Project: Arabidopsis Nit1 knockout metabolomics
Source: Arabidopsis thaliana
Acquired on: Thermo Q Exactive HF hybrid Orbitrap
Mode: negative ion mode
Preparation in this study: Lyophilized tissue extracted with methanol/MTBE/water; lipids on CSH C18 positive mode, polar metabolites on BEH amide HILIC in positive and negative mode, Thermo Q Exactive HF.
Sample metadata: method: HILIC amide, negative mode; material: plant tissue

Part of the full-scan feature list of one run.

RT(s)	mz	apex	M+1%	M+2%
281	170.993	4.1e5	-	-
281	86.758	3.1e5	-	-
281	185.008	2.4e5	-	-
282	101.023	2.0e6	-	-
282	210.982	1.3e6	-	-
282	73.028	1.2e6	-	-
282	182.969	6.0e5	-	-
282	127.003	5.9e5	-	-
282	88.987	4.8e5	-	-
282	245.007	4.8e5	-	-
282	87.007	1.1e6	-	-
282	63.503	8.7e5	-	-
282	155.034	5.5e5	-	-
282	133.013	3.5e5	-	-
282	72.016	3.1e5	-	-
282	255.013	2.9e5	-	-
283	100.003	1.3e6	-	-
283	281.088	1.2e6	-	-
283	166.995	3.2e5	-	-
283	99.026	2.7e5	-	-
283	99.011	2.6e5	-	-
283	414.104	8.7e5	21	-
283	145.002	6.3e5	-	-
283	322.078	5.6e5	-	-
283	122.024	3.8e5	-	-
283	88.039	2.7e5	-	-
283	259.119	2.7e5	-	-
284	304.068	2.5e6	-	-
284	237.040	1.3e6	-	-
284	130.050	1.0e6	-	-
284	72.992	9.2e5	-	-
284	143.001	8.3e5	-	-
284	330.083	8.0e5	30	-
284	521.203	5.7e5	33	-
284	367.063	5.6e5	-	-
284	305.088	5.2e5	-	-
284	228.084	4.7e5	-	-
284	272.026	4.3e5	-	-
284	396.094	4.2e5	-	-
284	158.045	3.8e5	-	-
284	284.078	3.5e5	-	-
284	347.099	3.0e5	-	-
284	545.131	3.0e5	-	-
284	301.093	2.7e5	-	-
284	101.012	2.4e5	-	-
284	115.069	1.1e6	-	-
284	306.058	4.8e5	-	-
285	222.077	1.6e6	12	-
286	164.001	3.6e5	-	-
286	74.990	3.2e5	-	-
287	135.030	2.9e5	-	-
287	243.062	3.2e6	10	-
287	289.068	1.4e6	10	-
287	345.119	5.0e5	19	-
287	172.968	4.2e5	-	-
287	245.078	3.8e5	-	-
287	163.024	3.8e5	-	-
288	101.023	1.4e6	-	-
288	133.049	1.1e6	-	-
288	321.083	1.0e6	-	-
288	197.056	6.4e5	-	-
288	87.007	6.2e5	-	-
288	186.040	4.3e5	-	-
288	149.045	4.3e5	-	-
288	305.071	3.8e5	12	90
288	173.019	3.6e5	-	-
288	291.084	3.2e5	-	-
288	147.065	3.7e6	7	-
288	339.093	1.9e6	16	2
288	327.130	6.9e5	6	-
288	312.095	6.4e5	-	-
288	179.055	6.1e5	-	-
288	179.038	5.3e5	-	-
288	379.125	4.5e5	10	-
288	173.000	4.2e5	-	-
288	642.205	4.1e5	37	-
288	161.081	3.9e5	-	-
288	393.177	3.1e5	-	-
289	625.215	1.9e6	23	12
289	325.078	6.0e5	8	-
289	119.027	5.3e5	-	-
289	331.104	3.4e5	-	-
289	560.071	3.0e5	-	-
289	119.030	2.5e5	-	-
289	353.073	2.4e5	-	-
291	444.137	4.7e5	-	-
291	173.001	4.3e5	-	-
291	433.208	3.4e5	26	-
291	353.108	2.7e5	-	-
292	385.151	2.4e6	18	3
292	311.135	1.9e6	13	1
292	133.050	1.1e6	-	-
292	115.002	8.0e5	-	-
292	174.016	4.9e5	-	-
292	100.003	4.5e5	-	-
292	172.966	3.8e5	-	-
292	184.074	2.9e5	-	-
292	154.998	2.9e5	-	-
292	449.203	2.5e5	-	-
292	173.052	2.4e5	-	-
292	85.028	2.3e6	-	-
292	121.028	1.4e6	-	-
292	335.135	3.9e5	20	-
292	211.093	3.0e5	-	-
293	71.013	2.3e6	-	-
294	208.985	2.1e6	7	34
294	144.001	1.3e6	-	-
294	100.003	8.2e5	-	-
294	291.072	8.0e5	13	-
294	72.992	6.2e5	-	-
294	552.181	5.8e5	-	-
294	105.018	4.4e5	-	-
294	159.029	3.2e5	-	-
294	389.124	2.7e5	-	-
294	403.136	2.6e5	-	-
294	351.057	2.6e5	-	-
294	326.071	2.5e5	-	-
295	103.002	3.1e6	3	-
295	352.104	8.5e5	-	-
296	115.002	1.8e6	6	-
296	163.964	1.2e6	-	-
296	429.068	2.4e6	19	7
296	91.002	2.0e6	-	-
296	122.032	1.6e6	6	-
296	469.081	7.7e5	23	-
297	103.002	2.3e6	-	-
297	139.050	4.4e5	-	-
297	189.003	2.6e6	7	-
297	71.013	2.1e6	-	-
297	117.018	2.0e6	4	-
297	89.023	1.9e6	4	-
297	115.002	1.6e6	-	-
297	161.008	8.7e5	-	-
297	165.076	7.2e5	-	-
297	101.023	5.9e5	-	-
297	740.134	4.2e5	-	-
297	372.007	3.4e5	-	-
297	623.162	3.1e5	39	-
297	381.031	2.7e5	-	-
297	356.001	2.6e5	-	-
298	324.945	6.2e5	-	-
298	640.153	5.1e5	35	-
298	162.967	3.1e5	-	-
299	341.996	4.8e5	7	-
299	430.121	3.3e5	-	-
299	309.119	2.5e5	-	-
299	335.986	3.8e6	12	9
299	321.083	2.4e5	-	-
300	91.002	1.9e6	-	-
301	625.215	8.1e5	31	16
301	119.027	5.4e5	-	-
301	119.030	2.8e5	-	-
301	556.067	2.7e5	-	-
301	322.811	2.7e5	-	-
301	197.807	1.3e6	-	-
301	195.810	9.0e5	-	-
301	224.023	7.4e5	-	-
301	351.861	4.4e5	-	-
301	160.841	3.9e5	-	-
301	465.092	3.8e5	-	-
301	162.838	3.5e5	-	-
301	480.101	2.8e5	-	-
302	132.867	5.1e5	-	-
302	100.932	4.9e5	-	-
303	101.023	5.6e5	-	-
303	551.178	2.4e6	30	7
303	367.063	5.6e5	-	-
303	186.040	2.9e5	-	-
304	242.015	6.6e5	-	-
304	100.003	6.0e5	-	-
304	614.173	4.9e5	34	-
304	224.005	4.7e5	-	-
304	355.104	3.5e5	-	-
304	184.061	3.3e5	-	-
304	433.208	2.7e5	20	-
304	214.996	2.6e5	-	-
304	272.026	2.5e5	-	-
304	205.994	3.0e5	-	-
305	103.002	2.5e6	5	-
305	399.170	2.8e6	19	-
305	156.066	1.5e6	8	-
305	277.020	1.4e6	10	-
305	75.007	1.3e6	-	-
305	256.020	6.3e5	-	-
305	581.188	4.1e5	32	-
305	146.965	4.1e5	-	-
305	136.862	4.0e5	-	-
305	416.160	3.3e5	29	-
306	87.007	3.5e6	-	-
306	381.115	1.1e6	12	-
306	101.023	6.3e5	-	-
306	422.131	4.1e5	-	-
306	514.166	3.8e5	22	-
307	640.153	2.1e6	34	8
307	318.119	1.4e6	16	-
307	132.867	1.4e6	-	-
307	134.864	9.1e5	-	-
307	354.096	4.7e5	-	-
307	379.125	3.9e5	19	-
307	681.168	2.8e5	-	-
307	91.002	1.9e6	-	-
307	156.066	1.6e6	-	-
307	71.013	1.4e6	-	-
307	623.163	5.1e5	36	-
307	613.134	4.3e5	30	34
307	114.055	3.9e5	-	-
307	406.136	3.8e5	23	-
307	112.987	2.3e6	-	-
307	261.025	1.2e6	9	-
307	319.031	5.5e5	-	-
307	89.023	5.0e5	-	-
308	297.119	3.3e6	12	2
309	61.989	2.7e5	-	-
309	115.523	4.4e5	-	-
309	115.526	2.4e5	-	-
310	197.807	2.2e6	1	49
310	195.810	1.9e6	-	-
310	214.880	1.4e6	5	-
310	542.051	9.1e5	21	15
310	351.861	7.9e5	4	93
310	101.023	6.2e5	-	-
310	281.070	4.5e5	6	-
310	165.076	2.8e5	-	-
310	201.802	2.5e5	-	-
310	421.165	5.6e5	25	-
311	239.077	1.8e6	-	-
311	168.886	2.6e5	-	-
311	189.857	1.2e6	-	-
311	132.867	1.1e6	-	-
311	141.867	2.7e5	-	-
312	96.959	3.4e6	-	-
312	187.860	2.1e6	-	-
313	301.020	2.0e6	12	-
313	487.125	1.3e6	25	-
313	457.208	4.4e5	34	-
313	311.135	4.2e5	15	-
313	209.066	2.9e5	-	-
313	421.042	2.5e5	-	-
314	322.093	6.5e5	18	-
314	189.003	5.2e5	-	-
314	335.099	4.2e5	-	-
314	438.983	3.1e5	-	-
315	297.119	3.6e6	13	2
315	160.841	1.3e6	-	-
315	162.838	1.1e6	-	-
315	315.885	9.1e5	-	-
315	395.192	7.6e5	20	-
315	557.021	3.0e6	21	13
315	299.985	2.2e6	8	8
315	317.882	6.0e5	-	-
315	241.002	5.8e5	-	-
315	315.012	5.6e5	-	-
315	320.959	4.8e5	-	-
315	95.951	4.0e5	-	-
315	164.835	3.9e5	-	-
315	63.503	3.5e5	-	-
315	98.955	3.4e5	-	-
315	194.927	3.1e5	-	-
315	379.943	3.1e5	-	-
315	134.894	3.0e5	-	-
316	119.266	1.4e6	-	-
316	100.932	8.6e5	-	-
316	119.269	7.4e5	-	-
316	477.264	3.7e5	-	-
316	446.046	2.8e5	48	-
316	119.517	2.7e5	-	-
316	169.040	4.4e5	-	-
316	223.028	3.4e5	-	-
317	237.008	3.2e5	-	-
317	185.017	2.9e5	-	-
317	144.922	2.8e5	-	-
317	115.920	2.5e5	-	-
317	475.146	2.5e5	-	-
318	302.088	6.0e5	16	-
318	216.877	4.6e5	-	-
318	101.023	4.4e5	-	-
318	556.267	2.6e5	31	-
318	111.008	1.5e6	-	-
319	99.008	3.1e6	-	-
319	353.859	3.8e5	6	-
319	96.959	6.9e5	-	-
320	96.959	2.3e6	-	-
320	111.008	1.4e6	-	-
320	327.109	9.2e5	16	2
320	497.131	2.8e5	33	-
321	554.347	1.5e6	32	-
321	574.037	6.1e5	18	-
321	123.520	3.9e5	-	-
321	447.187	2.9e5	30	-
321	91.002	1.9e6	3	1
322	212.075	3.6e6	-	-
322	241.899	5.1e5	-	-
322	243.899	2.4e5	-	-
322	481.121	9.9e5	22	9
322	71.012	6.9e5	-	-
323	347.026	6.8e5	15	-
323	146.965	3.7e5	-	-
323	311.135	3.0e5	12	-
323	475.172	2.8e5	24	-
323	365.036	2.5e5	-	-
324	325.114	1.1e6	14	3
324	103.002	3.9e5	-	-
324	400.074	2.9e5	15	-
324	97.039	2.5e5	-	-
324	71.012	7.6e5	-	-
324	194.049	3.4e5	-	-
324	492.104	1.3e6	20	14
325	111.008	1.2e6	-	-
325	207.029	3.0e6	10	-
325	441.144	6.2e5	-	-
325	363.074	2.8e5	-	-
326	436.074	2.7e5	-	-
327	164.047	8.2e5	-	-
327	437.040	5.1e5	-	-
327	120.016	6.0e5	-	-
327	560.021	5.1e5	22	-
327	419.029	4.2e5	-	-
327	120.019	3.1e5	-	-
327	85.019	2.8e5	-	-
328	385.154	5.4e5	20	-
328	119.034	3.6e5	-	-
328	297.119	3.7e6	11	2
328	115.002	1.6e6	3	-
328	84.768	1.6e6	-	-
328	149.023	1.1e6	10	-
328	179.071	1.1e6	10	-
328	84.769	8.8e5	-	-
328	438.998	6.7e5	31	-
328	121.028	5.0e5	8	-
328	270.044	3.0e5	-	-
329	129.018	1.3e6	-	-
329	307.084	1.1e6	11	-
329	531.100	5.3e5	-	-
329	89.023	4.0e5	-	-
329	306.088	3.0e5	-	-
329	323.041	2.5e5	-	-
329	91.003	1.8e6	-	-
330	151.025	1.7e6	-	-
330	96.959	2.8e6	-	-
330	97.003	4.4e5	-	-
331	514.019	2.2e6	17	17
331	108.515	1.0e6	-	-
331	319.094	7.8e5	18	-
331	108.518	5.3e5	-	-
331	438.054	4.1e5	-	-
331	869.133	3.1e5	45	-
332	99.008	1.5e6	-	-
333	97.003	3.0e6	4	-
333	158.033	7.6e5	-	-
333	645.258	6.1e5	35	-
333	140.009	5.7e5	-	-
333	353.037	4.0e5	-	-
333	315.081	3.1e5	-	-
333	457.208	3.0e5	-	-
333	355.125	2.7e5	-	-
333	282.062	2.6e5	-	-
333	250.072	1.7e6	12	-
333	111.008	9.3e5	-	-
333	220.032	7.3e5	-	-
333	147.065	6.7e5	5	-
333	287.077	6.2e5	-	-
333	145.013	6.1e5	-	-
333	116.927	5.6e5	-	-
333	193.013	4.0e5	-	-
333	372.115	3.6e5	-	-
333	478.088	3.5e5	-	-
333	225.024	2.6e5	-	-
333	325.114	2.6e5	-	-
333	72.992	2.6e5	-	-
334	175.024	8.2e5	-	-
334	241.899	6.6e5	-	-
334	319.067	3.0e6	14	3
334	338.088	8.7e5	-	-
334	405.177	8.5e5	19	-
334	101.023	5.5e5	-	-
334	365.124	4.4e5	9	-
334	147.029	2.7e5	-	-
334	241.035	2.4e5	13	-
336	99.008	1.9e6	-	-
336	91.002	1.8e6	-	-
336	315.109	3.5e5	18	-
337	133.013	3.9e6	-	-
337	129.018	2.4e6	-	-
337	275.152	2.0e6	15	-
337	356.084	1.8e6	9	1
337	339.092	1.0e6	18	-
337	132.867	9.2e5	-	-
337	112.987	8.1e5	-	-
337	192.033	7.3e5	-	-
337	435.056	7.1e5	-	-
337	115.002	6.5e5	-	-
337	134.864	5.3e5	-	-
337	101.023	4.9e5	-	-
337	146.965	4.8e5	-	-
337	338.147	3.5e5	12	-
337	329.065	3.2e5	-	-
337	100.003	3.1e5	-	-
337	440.024	3.0e5	11	-
337	136.862	2.9e5	-	-
337	387.166	2.8e5	22	-
